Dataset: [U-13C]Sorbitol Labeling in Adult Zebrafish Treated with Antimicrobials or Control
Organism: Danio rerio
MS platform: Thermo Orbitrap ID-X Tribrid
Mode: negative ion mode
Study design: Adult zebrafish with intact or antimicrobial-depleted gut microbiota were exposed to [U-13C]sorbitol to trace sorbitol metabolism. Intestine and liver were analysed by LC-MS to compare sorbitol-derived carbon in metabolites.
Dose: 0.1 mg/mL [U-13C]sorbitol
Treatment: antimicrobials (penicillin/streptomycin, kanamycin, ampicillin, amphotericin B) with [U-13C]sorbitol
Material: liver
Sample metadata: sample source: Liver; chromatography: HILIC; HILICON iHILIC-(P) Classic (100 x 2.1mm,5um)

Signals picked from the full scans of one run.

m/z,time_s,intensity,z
112.986,1036,5.0e5,1
155.002,1036,9.0e4,-
112.986,1039,4.7e5,-
119.035,1043,7.1e5,-
89.025,1044,1.3e5,-
156.946,1045,2.7e5,-
141.017,1046,6.2e5,-
119.035,1046,6.8e5,-
89.025,1046,1.2e5,-
89.025,1052,1.3e5,-
112.986,1054,5.0e5,-
89.025,1055,1.3e5,1
119.035,1057,7.1e5,-
112.986,1058,4.9e5,-
89.025,1059,1.4e5,-
119.035,1061,7.1e5,-
123.902,1066,8.5e4,-
119.035,1067,7.3e5,1
89.025,1070,1.4e5,-
141.017,1071,6.5e5,-
112.986,1071,4.9e5,-
112.986,1073,5.2e5,-
119.035,1076,7.1e5,1
141.017,1076,6.5e5,-
119.035,1081,7.2e5,-
112.986,1085,5.1e5,-
119.035,1086,7.0e5,-
112.986,1087,5.0e5,-
112.986,1092,4.9e5,-
89.024,1092,1.4e5,-
155.002,1098,9.0e4,-
89.025,1099,1.4e5,1
141.017,1100,6.2e5,-
112.986,1100,4.7e5,-
89.024,1102,1.3e5,-
89.025,1105,1.3e5,-
112.986,1107,4.7e5,-
89.025,1108,1.4e5,-
89.025,1111,1.4e5,1
156.946,1114,2.5e5,-
238.892,1115,7.3e5,-
112.986,1117,4.9e5,-
112.986,1119,5.1e5,-
141.017,1121,6.2e5,-
89.025,1125,1.5e5,-
141.017,1127,6.1e5,-
112.986,1127,5.1e5,1
112.986,1129,5.1e5,-
119.035,1131,6.9e5,-
112.986,1134,5.2e5,-
89.025,1136,1.5e5,-
119.035,1136,7.2e5,-
141.017,1136,6.1e5,-
112.986,1139,5.2e5,-
89.025,1140,1.5e5,-
119.035,1143,7.1e5,1
89.025,1144,1.4e5,-
112.986,1145,4.6e5,-
112.986,1150,5.0e5,-
141.017,1156,6.4e5,1
112.986,1156,4.8e5,-
141.017,1162,6.1e5,-
89.025,1163,1.4e5,-
119.035,1168,6.8e5,-
112.986,1168,5.0e5,-
